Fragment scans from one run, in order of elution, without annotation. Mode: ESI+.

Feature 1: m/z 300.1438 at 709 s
M/Z       height
97.0787   7
106.0708  11
112.0762  5
122.1595  10
161.0790  3
179.1917  4
180.9923  3
201.1624  3
210.8722  7
240.1252  30
241.0022  20
242.0252  25
246.3125  11
254.2868  5
255.2971  5
257.0894  3
258.1251  20
259.0768  12
265.0887  12
267.1464  5
268.2322  4
277.0273  5
281.1781  12
282.2647  100
283.2011  59

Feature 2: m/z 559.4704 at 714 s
M/Z       height
279.2204  6
291.2146  5
293.1957  4
305.2133  7
307.1913  3
319.2629  8
333.2271  8
347.2185  4
349.2942  3
361.3110  4
363.1779  6
371.3192  7
375.2661  10
377.3845  4
389.3076  7
397.3000  6
403.3414  8
407.2737  3
411.3692  7
415.3234  9
417.3636  19
419.2821  4
425.2847  6
429.3095  6
431.3667  5
433.4424  5
439.2726  3
447.2815  10
461.3469  10
475.3276  11
489.3683  10
505.3562  8
523.4047  42
540.5281  4
541.4243  100
542.4104  5

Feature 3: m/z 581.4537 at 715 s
M/Z       height
265.0834  4
270.2491  100
271.2675  21
275.1808  3
288.3152  3
301.2029  11
302.2012  75
303.2079  9
319.1096  4
321.2943  3
337.1776  6
421.4155  2
466.2609  3
468.3280  12
469.3322  6
506.3449  4
507.4203  3
523.3291  4
524.3447  13
525.3404  5
527.5018  4
545.5850  13
562.4193  40
563.4456  32

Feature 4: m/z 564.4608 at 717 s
M/Z       height
265.2677  1
288.3129  1
321.2112  16
382.2535  2
546.4553  29
547.3596  2
564.4579  100

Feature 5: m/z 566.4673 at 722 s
M/Z       height
266.7127  2
321.3776  25
322.3432  34
323.3369  2
547.5471  100
548.5266  13

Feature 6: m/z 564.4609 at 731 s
M/Z       height
270.2442  100
270.9095  4
321.1864  28
382.2351  6
546.4576  47
547.3627  3

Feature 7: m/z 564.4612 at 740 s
M/Z       height
265.1803  3
270.2317  100
321.1685  30
382.2404  6
545.5853  6
546.4558  42
547.3375  8

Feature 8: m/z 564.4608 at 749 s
M/Z       height
270.2772  100
271.0408  2
321.1945  28
382.2166  5
546.4526  44

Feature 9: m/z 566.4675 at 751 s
M/Z       height
270.2795  51
271.2827  54
272.2860  5
321.2065  16
322.2098  22
323.2124  3
382.2590  2
383.2626  4
547.4565  15
548.4592  3
566.4688  100

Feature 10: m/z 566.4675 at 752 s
M/Z       height
271.3116  100
272.2789  8
321.2681  25
322.2504  32
323.2188  3
382.2684  3
383.2737  6
547.4811  79
548.4603  14

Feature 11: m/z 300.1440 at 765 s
M/Z       height
106.0010  16
111.0533  5
127.0086  17
132.1450  5
137.1260  8
142.0882  7
165.1650  16
167.1600  7
176.0818  8
204.2074  11
212.1844  8
218.1571  11
221.2238  6
237.9977  10
239.1110  8
239.9743  30
247.1815  7
254.7945  6
259.2151  6
263.1349  8
272.3265  100
281.2947  14
282.3416  63
283.1578  98

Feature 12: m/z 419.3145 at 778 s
M/Z       height
71.0867   13
85.1034   31
113.0903  6
127.0735  88
141.1007  5
148.9874  7
166.9357  3
261.1244  6
275.0408  100
289.0979  5
293.1229  44
307.2584  2
401.3397  4

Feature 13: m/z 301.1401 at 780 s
M/Z       height
85.1217   9
91.0327   5
95.1208   7
132.1545  7
171.1258  12
173.1526  5
177.1078  13
187.2350  11
226.2269  8
229.2795  11
232.1062  5
241.1266  31
242.0884  13
243.0473  23
245.1003  77
255.2597  13
257.1740  9
259.1934  6
260.1426  12
265.0650  17
269.1692  14
270.2259  9
282.2474  36
283.2452  100
284.0187  31

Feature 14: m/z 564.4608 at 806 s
M/Z       height
270.2573  31
508.3367  100
509.0629  2
546.4070  8
547.3012  2

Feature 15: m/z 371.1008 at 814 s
M/Z       height
149.0447  7
266.9987  98
268.9778  4
281.0509  14
285.0093  94
299.0613  6
339.0384  4
355.0696  100

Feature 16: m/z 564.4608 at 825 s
M/Z       height
221.1118  2
265.1718  8
270.2730  100
321.1730  3
508.3426  24
546.3887  16

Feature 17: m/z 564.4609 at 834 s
M/Z       height
221.1460  3
265.1108  8
270.2420  100
321.1982  2
508.3476  24
546.4102  14

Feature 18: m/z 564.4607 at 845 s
M/Z       height
237.1407  3
265.1413  7
270.2361  97
270.9265  3
288.2601  2
450.2943  2
507.4483  12
508.3854  100
509.0531  3
536.5097  5
546.4341  22

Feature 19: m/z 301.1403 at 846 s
M/Z       height
88.0775   4
141.1017  5
164.0104  8
170.9969  39
179.1844  7
180.9968  13
182.0030  10
187.1761  12
188.1678  3
195.2145  8
201.1754  4
202.2559  9
204.9930  9
210.0005  4
213.2545  4
214.2270  21
219.1103  11
223.1255  7
239.0244  7
241.1694  26
243.1437  28
245.0723  62
245.7572  4
260.0045  5
269.2312  12
272.1872  21
273.1337  31
276.8610  5
282.3452  42
283.1952  100
284.2860  14

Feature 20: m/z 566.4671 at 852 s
M/Z       height
237.1266  3
238.1461  2
265.1006  8
266.1132  6
270.2623  67
271.2445  71
272.2357  8
507.1225  2
508.3694  30
509.3600  100
510.4163  25
537.4423  4
547.4071  30
548.4145  14
549.4805  2

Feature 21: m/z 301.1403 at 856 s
M/Z       height
129.1337  5
134.0080  9
136.0778  6
139.1685  4
153.1148  5
168.9828  7
171.1547  18
188.2079  7
189.0994  12
197.1817  7
201.1010  4
203.2318  11
205.0960  9
215.1888  23
219.0757  14
224.1365  4
225.0424  15
240.2172  36
240.9635  44
242.9468  22
244.1427  4
245.1291  36
254.1932  7
257.8824  8
259.0548  24
265.1985  8
269.0433  8
270.1929  6
273.3272  15
283.1916  100
284.1380  27
285.1872  8

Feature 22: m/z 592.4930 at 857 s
M/Z       height
298.3188  100
299.2795  3
321.1922  19
574.4519  36
575.4177  3

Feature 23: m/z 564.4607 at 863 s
M/Z       height
221.1312  3
265.1624  12
270.2796  100
270.9513  2
321.1933  2
507.6019  4
508.4444  31
546.4618  21

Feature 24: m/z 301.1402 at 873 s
M/Z       height
95.0938   1
123.1298  1
135.1526  6
158.8915  1
171.0923  5
173.0693  4
182.0901  3
185.1847  2
186.2033  1
189.0562  1
205.1603  2
211.2097  1
214.1936  2
218.8687  1
223.2603  1
231.1718  3
240.1789  11
241.1139  10
242.2059  1
243.0760  2
245.1090  20
254.1052  2
255.1712  2
257.1836  4
259.2691  1
259.9926  2
273.2555  1
277.0299  2
282.3331  8
283.2017  11
284.1212  2
301.1375  100

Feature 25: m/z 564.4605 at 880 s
M/Z       height
237.1245  4
265.1510  11
270.2686  100
507.4225  11
508.3896  75
536.4612  5
546.4629  28

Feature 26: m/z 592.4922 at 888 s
M/Z       height
265.1886  2
298.3398  100
299.2601  3
321.2187  25
382.2525  4
574.5110  41
575.4952  3

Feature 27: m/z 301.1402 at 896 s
M/Z       height
101.0799  5
110.9751  14
147.1925  14
149.0325  8
151.1717  6
163.0768  18
165.1333  9
171.1093  36
177.1752  13
189.1230  7
199.1409  6
201.0227  17
203.1003  6
215.1205  12
220.1954  5
223.1891  5
235.8493  5
237.1223  7
240.2852  63
241.0235  29
245.1833  100
254.2980  16
257.2493  21
259.1353  21
260.0856  14
273.1914  9
273.8279  9
282.2661  13
283.2737  60
284.1353  39
289.7904  6

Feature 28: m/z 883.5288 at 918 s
M/Z       height
282.9775  87
601.4970  44
623.4807  100
641.5127  8

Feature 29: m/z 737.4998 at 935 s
M/Z       height
124.9997  2
146.9816  2
184.0732  100
227.2002  11
228.2039  3
255.2314  11
256.2354  3
552.4754  2
553.4758  10
554.4001  6
554.4786  4
677.4680  2

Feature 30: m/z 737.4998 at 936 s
M/Z       height
184.0229  37
255.2193  9
256.3083  2
283.3499  3
336.3023  2
427.1947  2
513.7088  3
554.3221  31
555.3712  3
575.9384  3
594.7314  4
595.6285  13
596.6165  26
612.5322  8
613.4450  4
617.6315  3
649.7263  2
652.6334  2
658.9132  2
661.4569  3
676.5905  7
677.5122  100
678.4693  36
679.4844  14
680.3040  3
692.0016  2
695.0709  2
697.5513  3
698.6611  5
699.6145  2
701.6706  4
702.6132  8
709.0460  3
718.5825  13
719.5659  26
720.6077  15

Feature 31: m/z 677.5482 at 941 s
M/Z       height
124.9997  2
184.0733  100
185.0767  27
186.0775  12

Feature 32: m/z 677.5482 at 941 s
M/Z       height
184.0778  100
184.9875  21
186.0911  4
658.5200  10
659.5397  4

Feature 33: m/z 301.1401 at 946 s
M/Z       height
95.0964   1
117.0889  1
133.0631  1
134.0012  1
137.0959  1
143.1823  1
149.0822  2
168.1950  1
171.1179  1
184.1182  1
189.1749  2
191.1658  1
195.1627  1
213.0255  3
219.1904  2
225.2292  1
227.0088  1
228.0356  1
230.2277  2
231.1472  2
232.9043  2
241.2781  4
245.1270  13
255.2156  6
265.2174  4
268.9259  1
273.2490  3
283.2137  18
301.1418  100

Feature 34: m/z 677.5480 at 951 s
M/Z       height
124.9995  3
184.0733  100
185.0769  28
186.0777  12

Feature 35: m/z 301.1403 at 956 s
M/Z       height
95.0165   5
106.0369  5
127.1145  5
159.1268  6
165.0397  5
171.0152  29
185.1292  13
187.0858  33
189.0828  14
199.1572  10
217.1596  10
227.1174  18
229.0954  5
237.2163  5
240.1525  43
240.9604  16
243.0036  13
245.0616  100
255.0811  10
257.2023  18
259.0703  17
265.2736  6
272.2202  28
273.2382  12
280.2607  14
282.2752  29
283.2470  68
284.3387  6

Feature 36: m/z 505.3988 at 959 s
M/Z       height
169.1544  4
193.0363  4
201.1852  4
211.0324  5
243.2879  9
253.1102  3
256.2644  6
281.1346  5
301.0803  4
311.3723  10
329.2765  14
365.2188  7
378.2991  5
388.2383  3
393.3309  10
403.4467  4
417.0407  4
425.2878  4
429.3928  6
430.6843  3
445.4440  30
447.4556  10
449.3619  4
460.3075  4
461.3250  4
467.2575  9
469.1294  3
471.4501  4
477.2827  8
486.3772  11
487.3876  57
488.3291  13
493.8989  3
495.9442  11
497.0209  100
500.2075  4

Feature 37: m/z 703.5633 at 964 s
M/Z       height
184.1144  100
184.9903  20
186.0090  3
684.5562  12
685.5478  4

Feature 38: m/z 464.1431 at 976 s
M/Z       height
147.0657  12
149.0448  16
161.1532  3
203.1342  3
236.2369  5
264.2680  7
281.1163  3
305.1909  3
341.0171  17
342.0176  13
343.0150  100
359.0266  6
360.0316  7
361.0258  33
431.0871  33

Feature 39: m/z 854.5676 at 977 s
M/Z       height
184.0202  100
544.2548  2
568.2498  3
670.5677  2
793.4819  4
794.5238  13
795.5297  7
796.4963  38
836.5312  2
837.5374  4

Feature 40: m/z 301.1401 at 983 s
M/Z       height
97.0636   8
101.0808  8
132.9612  10
143.1407  10
163.0186  13
169.1993  12
170.9910  18
174.1069  11
183.0003  15
187.1029  7
189.0707  6
198.9179  16
231.0829  15
241.2442  10
242.0320  10
243.2061  6
245.1267  100
248.2031  8
253.0645  7
254.1989  17
255.0586  11
259.1154  27
262.8520  7
265.2814  31
278.2629  24
283.1689  90
284.0906  24

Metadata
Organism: Homo sapiens
Run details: method: LC-MS positive mode, Orbitrap Velos, CSH column; material: plasma; extract: modified Folch chloroform/methanol
Project: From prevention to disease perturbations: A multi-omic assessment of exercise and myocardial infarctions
